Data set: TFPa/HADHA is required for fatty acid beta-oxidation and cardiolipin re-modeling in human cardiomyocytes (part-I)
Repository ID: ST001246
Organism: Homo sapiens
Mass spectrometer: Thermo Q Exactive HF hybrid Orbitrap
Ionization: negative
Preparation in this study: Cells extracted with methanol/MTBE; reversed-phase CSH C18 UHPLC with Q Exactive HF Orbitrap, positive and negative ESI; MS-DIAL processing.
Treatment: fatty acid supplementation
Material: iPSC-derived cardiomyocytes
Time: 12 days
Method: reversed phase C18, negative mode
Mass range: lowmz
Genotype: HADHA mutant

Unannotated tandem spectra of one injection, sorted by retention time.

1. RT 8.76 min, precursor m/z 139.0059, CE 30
INTENSE [over 30%] at m/z 96.9589, 139.0059.

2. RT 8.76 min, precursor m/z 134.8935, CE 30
INTENSE [over 30%] at m/z 134.8935.
FAINT [up to 10%] at m/z 99.9245, 85.9474, 92.0239.

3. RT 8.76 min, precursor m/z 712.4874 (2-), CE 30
INTENSE [over 30%] at m/z 281.2485, 279.2331, 253.2174.
MODERATE [10 to 30%] at m/z 152.9942.
FAINT [up to 10%] at m/z 389.2093, 415.2245, 282.2521, 417.2396, 712.4839, 220.7231, 255.2333.

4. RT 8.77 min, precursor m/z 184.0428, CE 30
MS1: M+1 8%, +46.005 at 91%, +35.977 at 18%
INTENSE [over 30%] at m/z 184.0427.
MODERATE [10 to 30%] at m/z 166.0319.
FAINT [up to 10%] at m/z 76.9688, 94.9792, 157.0512, 182.0267.

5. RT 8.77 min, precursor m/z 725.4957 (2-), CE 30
INTENSE [over 30%] at m/z 281.2486, 279.2329.
MODERATE [10 to 30%] at m/z 152.9948, 415.2251.
FAINT [up to 10%] at m/z 417.2434, 282.2521, 280.2359, 78.9577, 593.3694.

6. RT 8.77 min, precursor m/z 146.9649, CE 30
INTENSE [over 30%] at m/z 111.0414, 76.0451, 103.0898, 129.1019, 121.0925, 143.1606, 133.1419, 97.0030, 76.0399, 124.9915, 72.8962, 108.9817, 84.9943.

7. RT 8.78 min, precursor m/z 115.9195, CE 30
INTENSE [over 30%] at m/z 115.9195, 89.0135.
MODERATE [10 to 30%] at m/z 99.9246.
FAINT [up to 10%] at m/z 100.0620.

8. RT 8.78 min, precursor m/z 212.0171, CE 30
INTENSE [over 30%] at m/z 148.1121, 146.0964.
MODERATE [10 to 30%] at m/z 141.0004, 92.0492, 136.0426, 156.0113.
FAINT [up to 10%] at m/z 212.0146.

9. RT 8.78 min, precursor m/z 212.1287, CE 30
INTENSE [over 30%] at m/z 148.1122, 146.0965.
MODERATE [10 to 30%] at m/z 92.0493, 141.0005, 136.0428, 156.0116.
FAINT [up to 10%] at m/z 134.0270.

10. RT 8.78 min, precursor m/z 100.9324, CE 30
INTENSE [over 30%] at m/z 100.9324.
FAINT [up to 10%] at m/z 82.4596.

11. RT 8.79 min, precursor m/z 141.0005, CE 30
INTENSE [over 30%] at m/z 95.6229.

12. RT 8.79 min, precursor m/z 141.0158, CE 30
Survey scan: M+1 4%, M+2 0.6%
INTENSE [over 30%] at m/z 141.0192.
MODERATE [10 to 30%] at m/z 108.3127, 77.7096.

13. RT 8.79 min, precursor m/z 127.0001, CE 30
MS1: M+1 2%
INTENSE [over 30%] at m/z 104.2083.

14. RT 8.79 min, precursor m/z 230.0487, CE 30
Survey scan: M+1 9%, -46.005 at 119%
INTENSE [over 30%] at m/z 215.5136.
MODERATE [10 to 30%] at m/z 184.0428, 98.3629, 108.9693.

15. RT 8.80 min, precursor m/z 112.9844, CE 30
INTENSE [over 30%] at m/z 86.9249, 98.9196, 98.1113, 86.0758, 76.0435, 98.0371, 71.0689, 82.8702.

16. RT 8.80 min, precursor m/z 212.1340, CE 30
INTENSE [over 30%] at m/z 148.1121, 146.0965, 92.0493.
MODERATE [10 to 30%] at m/z 141.0005, 136.0428, 156.0115.

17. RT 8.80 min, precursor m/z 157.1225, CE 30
INTENSE [over 30%] at m/z 113.9250, 157.1225, 98.9379.
FAINT [up to 10%] at m/z 130.0399, 114.9328.

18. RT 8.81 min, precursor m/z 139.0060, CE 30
INTENSE [over 30%] at m/z 96.9588, 139.0060.
FAINT [up to 10%] at m/z 107.1723, 104.5518, 100.2570, 89.0865.

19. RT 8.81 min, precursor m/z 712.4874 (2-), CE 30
INTENSE [over 30%] at m/z 281.2487, 279.2330, 253.2171.
MODERATE [10 to 30%] at m/z 255.2340, 152.9951, 417.2406.
FAINT [up to 10%] at m/z 415.2255, 217.9190, 282.2524, 389.2107, 580.3558.

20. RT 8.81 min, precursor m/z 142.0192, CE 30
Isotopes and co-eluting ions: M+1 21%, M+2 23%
INTENSE [over 30%] at m/z 73.4978, 73.4926, 87.1836.

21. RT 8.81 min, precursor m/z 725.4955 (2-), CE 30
INTENSE [over 30%] at m/z 281.2487, 279.2330.
MODERATE [10 to 30%] at m/z 152.9949, 415.2252.
FAINT [up to 10%] at m/z 417.2421, 282.2519, 280.2366, 593.3723, 78.9577.

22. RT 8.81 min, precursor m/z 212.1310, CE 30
INTENSE [over 30%] at m/z 148.1122, 146.0965, 92.0493.
MODERATE [10 to 30%] at m/z 141.0004, 136.0428, 156.0116.
FAINT [up to 10%] at m/z 134.0269.

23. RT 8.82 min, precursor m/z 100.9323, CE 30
INTENSE [over 30%] at m/z 100.9323, 99.9245.
FAINT [up to 10%] at m/z 100.9665.

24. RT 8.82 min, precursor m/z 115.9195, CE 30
INTENSE [over 30%] at m/z 89.0133, 115.9198.

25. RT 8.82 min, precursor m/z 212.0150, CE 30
INTENSE [over 30%] at m/z 148.1121, 146.0965, 141.0005.
MODERATE [10 to 30%] at m/z 92.0493, 156.0115, 136.0426.
FAINT [up to 10%] at m/z 134.0271.

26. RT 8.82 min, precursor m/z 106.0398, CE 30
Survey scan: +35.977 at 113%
INTENSE [over 30%] at m/z 106.0398.
FAINT [up to 10%] at m/z 84.9985, 87.9194, 94.2706, 84.5760.

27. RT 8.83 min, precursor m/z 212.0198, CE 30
INTENSE [over 30%] at m/z 148.1121, 146.0966.
MODERATE [10 to 30%] at m/z 141.0005, 92.0493, 136.0426, 156.0115.
FAINT [up to 10%] at m/z 134.0269.

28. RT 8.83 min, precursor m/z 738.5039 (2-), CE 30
INTENSE [over 30%] at m/z 279.2330, 281.2485, 307.2643.
MODERATE [10 to 30%] at m/z 152.9947, 415.2249.
FAINT [up to 10%] at m/z 280.2365, 417.2407, 308.2666, 282.2521.

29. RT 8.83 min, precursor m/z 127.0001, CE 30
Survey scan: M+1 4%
INTENSE [over 30%] at m/z 98.9980, 81.0882, 82.2029.

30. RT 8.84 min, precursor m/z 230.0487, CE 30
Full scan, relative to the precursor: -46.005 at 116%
INTENSE [over 30%] at m/z 220.7213, 184.0434, 124.3531, 99.4158.
